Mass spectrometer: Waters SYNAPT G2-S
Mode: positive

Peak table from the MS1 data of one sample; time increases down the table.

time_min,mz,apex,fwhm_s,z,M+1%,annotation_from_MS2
4.43,328.212,6.4e3,20,-,-,
4.43,142.123,5.8e3,12,-,-,
4.43,355.173,5.7e3,28,-,-,
4.51,369.152,2.1e6,17,1,15,
4.51,293.147,6.1e5,12,-,-,
4.51,311.149,2.2e5,20,1,15,C16H23O6+
4.51,271.165,2.2e5,12,1,13,
4.51,731.278,1.7e5,28,1,30,
4.51,385.124,5.7e4,20,1,18,
4.51,265.144,5.6e4,24,-,-,
4.51,135.117,5.4e4,17,1,10,
4.51,130.050,4.2e4,12,-,-,
4.51,153.128,3.8e4,20,-,-,
4.51,107.086,3.3e4,17,-,-,
4.51,193.121,2.9e4,13,-,-,
4.51,247.133,2.9e4,17,-,-,
4.51,254.139,2.7e4,12,-,-,
4.51,283.154,2.4e4,25,-,-,
4.51,129.067,2.4e4,12,-,-,
4.51,275.127,2.2e4,17,-,-,
4.51,147.077,2.0e4,12,-,-,
4.51,125.097,1.6e4,17,-,-,
4.51,193.062,1.5e4,20,-,-,
4.51,184.057,1.1e4,25,-,-,
4.51,301.162,1.0e4,20,-,-,
4.51,118.066,9.9e3,17,-,-,
4.51,231.138,9.8e3,17,-,-,
4.51,295.151,9.5e3,17,-,-,
4.51,257.117,9.3e3,24,-,-,
4.51,249.149,8.9e3,17,-,-,
4.51,229.123,8.7e3,20,-,-,
4.51,400.081,8.6e3,25,-,-,
4.51,105.070,7.5e3,17,-,-,
4.51,123.081,7.1e3,17,-,-,
4.51,219.138,7.1e3,17,-,-,
4.51,141.019,5.7e3,25,-,-,
4.51,199.076,5.6e3,21,-,-,
4.51,143.086,5.0e3,20,-,-,
4.51,163.112,5.0e3,17,-,-,
4.51,145.102,4.8e3,17,-,-,
